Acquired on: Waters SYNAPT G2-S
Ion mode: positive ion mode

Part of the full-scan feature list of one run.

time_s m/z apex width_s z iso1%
115 255.066 4.1e5 6 - -
115 226.144 3.4e4 4 - -
115 177.055 1.1e4 4 - -
116 279.134 1.9e5 5 - -
116 319.127 1.0e5 5 - -
116 237.124 9.5e4 5 - -
116 251.139 5.7e4 5 1 13
116 192.102 3.2e4 5 1 11
116 134.097 2.7e4 7 - -
116 261.123 1.7e4 5 1 16
116 233.129 1.6e4 6 - -
116 146.097 1.2e4 5 - -
116 303.153 1.1e4 3 - -
117 234.149 3.0e4 4 - -
117 286.079 2.2e4 3 - -
117 411.163 9.4e3 3 - -
118 497.134 3.1e4 4 - -
118 519.115 2.4e4 3 - -
118 275.070 2.2e4 4 - -
118 134.027 1.5e4 3 - -
118 189.033 1.3e4 7 - -
119 197.117 2.0e4 4 - -
119 302.150 8.6e3 6 - -
120 285.125 1.3e4 6 1 14
120 162.055 1.1e4 3 - -
121 226.144 5.7e4 3 - -
121 428.189 4.6e4 3 1 17
121 234.149 3.3e4 4 - -
121 444.162 1.3e4 5 - -
121 180.139 9.6e3 5 - -
121 109.102 8.3e3 4 - -
122 159.044 1.2e4 3 - -
123 297.145 3.3e4 4 1 14
123 172.097 3.0e4 3 - -
123 251.139 2.5e4 4 - -
123 255.134 1.3e4 4 - -
124 295.078 2.2e4 3 - -
124 294.145 8.8e3 6 - -
125 257.081 1.3e5 4 1 14
125 433.113 6.7e4 4 1 20
125 146.060 5.3e4 4 - -
126 225.110 1.3e4 3 - -
126 243.113 9.2e3 5 - -
126 209.118 9.2e3 4 - -
127 301.212 4.6e4 3 - -
127 180.102 3.6e4 4 - -
127 208.097 1.5e4 4 - -
127 331.136 1.5e4 5 1 15
129 182.129 1.5e4 6 - -
129 234.149 9.5e3 5 - -
131 240.159 2.2e4 5 - -
131 147.044 1.1e4 5 - -
132 431.097 4.9e4 6 - -
132 255.065 2.9e4 5 1 16
133 297.145 3.7e4 4 1 14
133 319.127 3.5e4 4 - -
133 238.105 1.9e4 4 - -
133 216.123 1.7e4 4 1 14
133 316.212 1.1e4 3 - -
133 192.102 8.7e3 4 - -
133 239.139 8.6e3 3 - -
134 194.191 1.1e4 3 - -
136 206.079 2.2e4 3 - -
136 109.065 1.1e4 3 - -
137 179.082 1.4e4 3 - -
138 255.074 2.6e4 3 - -
139 130.066 1.6e5 3 1 9
139 233.092 4.1e4 3 - -
139 158.060 9.9e3 3 - -
140 182.129 1.2e5 4 - -
141 257.081 2.0e5 4 1 14
141 270.080 7.3e4 4 1 13
141 190.123 4.8e4 4 1 12
141 455.095 2.0e4 4 - -
141 433.113 1.3e4 4 1 27
141 174.092 9.3e3 4 - -
145 208.095 5.5e4 5 - -
145 226.144 2.7e4 5 1 12
145 186.113 2.0e4 6 - -
145 266.137 1.5e4 5 - -
147 447.092 3.4e5 5 1 19
147 271.060 1.9e5 5 1 13
147 433.113 8.7e3 6 - -
149 503.118 3.8e4 4 1 24
149 344.207 2.0e4 4 1 21
149 255.065 1.2e4 4 1 18
151 316.212 2.3e4 3 - -
152 252.121 2.8e4 4 1 11
152 230.139 2.4e4 3 1 13
152 234.149 1.2e4 4 1 18
153 273.076 1.9e5 4 1 14
153 449.108 9.1e4 4 1 18
153 471.089 1.0e4 4 - -
156 316.212 4.3e4 4 1 15
161 271.060 4.7e4 5 1 14
161 305.111 2.1e4 7 - -
161 197.129 1.1e4 5 1 11
163 255.065 7.1e4 9 1 14
163 335.022 1.6e4 8 1 17
165 289.116 6.7e4 4 1 14
165 239.139 6.1e4 4 1 12
165 134.097 3.2e4 4 1 9
165 162.092 1.5e4 4 - -
165 197.129 1.1e4 4 - -
165 273.142 1.1e4 4 - -
166 220.064 6.2e4 4 1 8
166 145.991 1.7e4 4 - -
166 252.160 1.2e4 5 1 18
168 230.079 2.1e4 3 - -
168 439.144 1.7e4 3 - -
168 105.070 1.3e4 3 - -
168 133.065 1.0e4 4 - -
168 208.097 1.0e4 3 - -
169 267.138 1.9e4 3 1 21
170 346.223 1.0e4 5 - -
174 309.145 3.1e4 3 - -
175 177.164 4.8e4 4 1 14
175 411.199 3.7e4 4 1 20
175 271.060 1.3e4 4 1 19
177 273.076 4.1e4 5 1 14
178 146.060 1.1e4 5 - -
178 118.066 1.0e4 5 - -
185 436.160 8.0e4 4 1 19
185 243.102 5.8e4 4 1 14
185 441.115 3.9e4 4 1 24
185 383.112 1.6e4 4 1 22
185 853.239 9.3e3 3 - -
186 131.050 2.7e5 4 1 8
186 103.055 1.3e5 4 1 8
186 435.113 1.2e5 4 1 22
186 228.063 4.8e4 4 1 11
186 654.176 2.3e4 4 1 41
186 449.103 2.0e4 5 1 25
186 118.065 1.6e4 4 - -
186 206.082 1.4e4 4 1 10
186 212.089 1.3e4 4 1 12
186 416.264 1.2e4 5 1 28
189 319.127 3.1e4 4 - -
190 297.144 6.1e4 6 1 13
190 255.134 8.9e3 5 - -
190 192.102 8.6e3 4 - -
192 243.102 1.2e5 4 1 12
192 383.112 9.3e4 4 1 18
192 436.160 8.4e4 4 1 19
192 441.115 4.7e4 4 1 21
192 308.104 3.1e4 4 - -
192 419.133 2.5e4 4 1 19
192 123.044 2.3e4 4 1 7
192 309.110 1.4e4 4 1 17
192 107.049 1.4e4 4 1 8
192 457.086 1.3e4 5 1 24
192 267.101 1.2e4 5 1 20
192 365.102 1.1e4 4 1 20
192 133.065 1.0e4 4 1 10
194 278.137 1.0e4 5 1 15
196 372.238 1.2e4 5 1 19
202 239.139 3.1e4 4 1 13
202 134.097 1.5e4 4 - -
202 261.121 1.0e4 4 - -
202 197.129 8.5e3 4 - -
212 216.138 6.0e4 5 1 13
212 150.092 1.7e4 4 1 11
212 201.115 1.4e4 5 - -
213 245.095 5.0e4 5 1 11
215 519.113 3.0e4 4 1 24
215 175.148 2.5e4 5 1 13
215 409.183 2.5e4 4 1 16
215 133.102 8.6e3 5 1 13
224 281.150 1.1e4 4 1 13
224 253.155 8.3e3 9 1 15
225 270.170 1.2e5 5 1 14
225 252.159 8.0e4 5 - -
225 303.131 2.3e4 5 - -
225 177.127 2.2e4 5 1 12
225 293.136 1.8e4 5 - -
226 292.152 4.7e4 4 1 16
226 299.055 9.0e3 5 1 19
226 135.117 8.8e3 5 - -
230 234.149 2.1e4 4 1 15
245 397.183 2.6e4 5 1 17
245 195.138 1.8e4 5 1 13
266 299.055 1.4e4 4 1 18
271 255.065 2.9e4 4 1 14
283 445.113 1.4e4 5 1 21
322 251.162 6.2e4 5 - -
327 259.097 3.5e4 4 - -
328 489.103 3.3e4 3 - -
332 705.382 4.7e4 5 1 40
333 374.254 2.5e4 8 1 18
336 344.153 8.6e3 5 - -
348 398.254 1.6e4 3 - -
350 394.149 4.8e4 3 - -
352 1097.724 1.0e5 5 - -
352 1097.783 9.3e4 5 1 56
352 1097.665 9.3e4 5 - -
352 1166.268 9.2e4 5 - -
352 1166.331 9.1e4 5 1 26
352 1166.206 9.1e4 5 - -
352 1097.842 7.8e4 7 - -
352 1036.628 6.8e4 5 1 38
352 1097.548 6.7e4 7 - -
352 1036.962 5.9e4 5 - -
352 982.226 5.7e4 5 - -
352 1097.488 5.4e4 5 - -
352 982.332 5.0e4 5 - -
352 1166.017 5.0e4 7 2 159
352 982.279 4.8e4 7 - -
352 1036.573 4.7e4 7 3 286
352 982.385 4.7e4 5 - -
352 982.174 4.6e4 5 - -
352 1166.581 4.4e4 5 - -
352 1097.428 4.1e4 7 - -
352 982.122 3.8e4 7 - -
352 982.490 3.3e4 7 - -
352 1098.078 3.2e4 7 - -
352 1166.644 2.9e4 7 1 24
352 933.216 2.6e4 5 - -
352 933.167 2.5e4 5 - -
352 933.115 2.4e4 7 - -
352 933.266 2.3e4 7 - -
352 982.542 2.3e4 7 - -
352 933.067 2.2e4 7 - -
352 933.317 2.2e4 7 - -
352 982.015 2.1e4 5 - -
352 933.415 1.9e4 5 - -
352 933.367 1.9e4 7 - -
352 1037.185 1.8e4 8 - -
352 1098.197 1.6e4 6 - -
352 982.596 1.6e4 7 - -
352 1100.015 1.4e4 8 - -
352 982.646 1.4e4 7 - -
352 932.964 1.1e4 7 2 110
352 1098.252 1.1e4 12 - -
352 982.699 9.9e3 6 - -
352 1165.767 8.4e3 7 - -
353 1097.899 8.3e4 7 1 7
353 1169.955 6.7e4 7 - -
353 936.164 2.9e4 9 - -
353 891.777 1.7e4 7 - -
353 1168.891 1.7e4 9 - -
353 1099.962 1.2e4 7 3 273
353 984.487 1.1e4 10 - -
353 936.064 1.1e4 6 - -
353 1038.905 1.1e4 7 - -
354 1040.292 4.5e5 5 1 6
354 1101.428 4.4e5 5 - -
354 1101.309 4.0e5 5 1 2
354 1040.350 3.7e5 5 1 2
354 1101.368 3.5e5 5 - -
354 1040.237 3.4e5 5 1 1
354 1101.252 3.3e5 5 1 7
354 1170.204 3.0e5 5 - -
354 1101.605 2.9e5 5 1 2
354 1040.182 2.7e5 5 - -
354 1170.079 2.6e5 5 - -
354 1170.330 2.5e5 6 - -
354 1170.268 2.4e5 5 - -
354 1170.141 2.4e5 5 - -
354 1036.674 2.4e5 5 - -
354 1170.393 2.3e5 6 - -
354 1040.518 2.3e5 5 - -
354 1101.664 2.2e5 6 - -
354 1101.130 1.9e5 5 1 7
354 1100.487 1.8e5 5 1 63
354 1040.577 1.8e5 6 - -
354 1100.721 1.6e5 5 1 49
354 1097.601 1.6e5 7 - -
354 1166.142 1.6e5 7 - -
354 1039.298 1.5e5 5 - -
354 1169.268 1.4e5 6 - -
354 1100.780 1.4e5 5 1 49
354 1100.847 1.4e5 5 3 111
354 1169.200 1.3e5 6 - -
354 1036.848 1.3e5 7 - -
354 1100.426 1.3e5 6 - -
354 1039.459 1.2e5 6 - -
354 1097.959 1.1e5 7 - -
354 1101.069 1.1e5 5 1 18
354 1039.625 1.1e5 6 1 54
354 1169.024 1.1e5 5 2 93
354 1166.081 1.1e5 7 - -
354 1037.017 1.1e5 7 1 21
354 1101.841 1.0e5 7 1 4
354 1169.451 9.8e4 7 1 78
354 1169.767 9.8e4 5 1 41
354 1100.366 9.5e4 6 - -
354 1039.243 8.9e4 5 2 90
354 1097.363 8.7e4 3 1 40
354 1098.017 8.5e4 7 - -
354 985.542 8.3e4 7 - -
354 1101.899 8.1e4 8 - -
354 1039.794 8.1e4 4 3 285
354 985.595 7.9e4 8 - -
354 985.648 7.6e4 8 - -
354 1036.463 7.4e4 5 3 210
354 985.490 7.4e4 7 - -
354 985.700 7.3e4 9 - -
354 1165.956 7.2e4 6 2 167
354 1038.559 6.8e4 5 2 95
354 1099.847 6.2e4 5 - -
354 985.753 6.1e4 8 - -
354 1166.708 6.1e4 6 - -
354 1036.398 6.1e4 5 3 296
354 985.437 5.8e4 7 - -
354 1165.891 5.7e4 6 2 137
354 1166.775 5.5e4 5 - -
354 1040.851 5.1e4 7 - -
354 1168.620 4.6e4 9 3 191
354 1038.778 4.6e4 5 - -
354 985.384 4.4e4 7 - -
354 936.366 4.1e4 7 - -
354 1099.544 4.0e4 7 - -
354 1168.375 4.0e4 5 - -
354 1107.482 3.9e4 5 - -
354 936.465 3.6e4 7 - -
354 936.265 3.5e4 7 - -
354 936.215 3.5e4 10 - -
354 1104.659 3.4e4 10 - -
354 1168.458 3.3e4 5 - -
354 1168.142 3.3e4 7 - -
354 985.332 3.3e4 6 - -
354 1104.082 3.2e4 6 - -
354 1099.474 3.1e4 6 - -
354 936.566 2.9e4 8 - -
354 1102.191 2.9e4 4 - -
354 1100.075 2.9e4 6 - -
354 1099.252 2.8e4 5 3 101
354 1172.445 2.8e4 8 - -
354 1168.696 2.7e4 7 1 101
354 1037.293 2.6e4 7 3 99
354 1105.609 2.6e4 7 - -
354 1038.143 2.5e4 4 - -
354 1173.837 2.4e4 6 - -
354 1167.039 2.3e4 6 - -
354 1166.837 2.3e4 6 2 100
354 1045.908 2.3e4 5 2 83
354 985.277 2.3e4 7 - -
354 1045.683 2.3e4 9 - -
354 1172.078 2.2e4 7 - -
354 1104.951 2.2e4 8 - -
354 1168.516 2.0e4 9 - -
354 1172.770 2.0e4 6 - -
355 1101.547 1.1e5 8 - -
355 985.806 5.4e4 7 - -
355 1170.706 5.1e4 11 1 42
355 1169.892 4.0e4 8 1 40
355 936.315 3.8e4 7 - -
355 985.859 3.7e4 11 - -
355 984.802 3.7e4 6 - -
355 984.750 3.7e4 8 - -
355 936.415 3.6e4 7 - -
355 984.857 3.6e4 8 - -
355 1039.961 3.0e4 7 1 33
355 936.515 2.9e4 7 - -
355 984.961 2.9e4 8 - -
355 1169.830 2.9e4 9 1 91
355 1100.957 2.7e4 7 - -
355 1100.250 2.4e4 8 - -
355 985.066 2.4e4 8 1 93
355 985.014 2.4e4 8 - -
355 984.593 2.2e4 7 - -
355 984.645 2.2e4 9 - -
355 1039.905 2.2e4 7 1 95
355 935.615 1.9e4 7 2 76
355 984.540 1.7e4 7 - -
355 891.919 1.6e4 7 - -
355 985.225 1.6e4 7 - -
355 1100.192 1.6e4 9 - -
355 935.513 1.5e4 8 2 67
355 891.825 1.5e4 7 - -
355 891.870 1.4e4 7 - -
355 891.728 1.3e4 7 - -
355 891.681 1.2e4 7 3 100
355 935.414 1.2e4 8 2 80
355 891.634 1.2e4 8 3 156
355 984.437 1.1e4 10 - -
357 1169.390 6.8e4 17 - -
357 1100.544 6.4e4 8 - -
357 1100.604 6.2e4 8 - -
357 1170.580 5.7e4 9 - -
357 1100.662 5.7e4 9 - -
357 1169.327 5.6e4 15 - -
357 1039.404 4.8e4 8 3 166
357 1039.348 4.3e4 8 3 192
357 985.911 4.0e4 8 - -
357 984.698 3.7e4 7 - -
357 1169.078 3.6e4 8 - -
357 984.910 3.4e4 8 - -
357 1100.898 3.2e4 9 - -
357 985.963 3.2e4 9 - -
357 936.616 2.9e4 7 - -
357 1101.015 2.7e4 8 - -
357 986.016 2.4e4 8 - -
357 936.665 2.1e4 8 - -
357 985.119 1.9e4 7 1 71
357 935.564 1.9e4 7 - -
357 935.662 1.9e4 8 - -
357 935.814 1.7e4 7 - -
357 936.715 1.7e4 8 - -
357 935.463 1.6e4 7 2 65
